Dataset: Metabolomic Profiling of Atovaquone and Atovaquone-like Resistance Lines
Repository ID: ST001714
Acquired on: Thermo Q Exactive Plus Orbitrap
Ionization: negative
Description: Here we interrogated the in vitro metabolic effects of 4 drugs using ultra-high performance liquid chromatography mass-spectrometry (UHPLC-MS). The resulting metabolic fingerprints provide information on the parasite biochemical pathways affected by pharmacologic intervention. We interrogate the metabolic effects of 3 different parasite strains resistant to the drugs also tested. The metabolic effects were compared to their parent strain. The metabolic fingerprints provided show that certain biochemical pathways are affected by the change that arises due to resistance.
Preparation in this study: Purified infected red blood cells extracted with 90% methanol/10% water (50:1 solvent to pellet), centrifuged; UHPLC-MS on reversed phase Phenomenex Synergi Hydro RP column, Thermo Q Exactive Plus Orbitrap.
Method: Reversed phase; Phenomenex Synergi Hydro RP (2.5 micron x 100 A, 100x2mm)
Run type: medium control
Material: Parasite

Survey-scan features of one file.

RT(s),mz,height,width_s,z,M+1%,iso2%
160,115.004,2.1e6,7,1,6,-
160,133.033,2.1e6,6,-,-,-
161,180.066,1.8e8,9,1,10,1
161,361.140,2.1e7,7,1,20,2
161,163.040,9.7e5,5,1,8,-
161,114.020,8.4e5,6,1,6,-
161,542.214,6.6e5,6,1,26,-
161,102.056,6.4e5,3,-,-,-
162,383.122,9.9e6,10,1,20,2
163,586.178,8.2e5,10,1,33,-
164,164.035,4.4e6,8,1,9,1
165,349.101,2.0e6,15,-,-,-
165,335.086,1.2e6,12,-,-,-
167,212.090,1.8e6,11,1,9,-
167,262.069,8.6e5,8,1,14,-
170,299.122,6.6e5,12,-,-,-
172,168.066,3.4e6,6,1,9,1
172,287.049,1.1e6,13,1,10,2
172,214.033,7.2e5,9,1,7,-
174,141.017,1.1e7,14,1,4,1
174,168.028,7.1e5,5,-,-,-
178,301.065,3.4e6,23,1,9,-
182,146.046,2.3e8,8,1,5,1
182,128.035,6.3e6,8,1,5,1
182,293.099,3.2e6,6,1,10,-
182,102.056,2.0e6,8,1,5,-
183,315.081,1.2e7,9,1,11,-
183,87.045,7.6e6,212,1,4,-
183,245.971,2.4e6,8,1,4,2
183,337.063,1.7e6,13,1,9,-
183,183.970,1.1e6,6,1,4,3
183,201.981,7.6e5,8,1,4,-
183,484.116,7.5e5,9,1,18,-
185,228.049,1.5e6,22,-,-,-
186,168.028,9.1e5,12,-,-,-
197,141.017,1.5e7,40,1,5,1
197,223.020,9.9e5,32,1,7,1
206,217.003,1.4e6,39,1,7,-
210,236.015,1.2e6,36,1,7,-
216,214.033,2.4e6,41,1,7,-
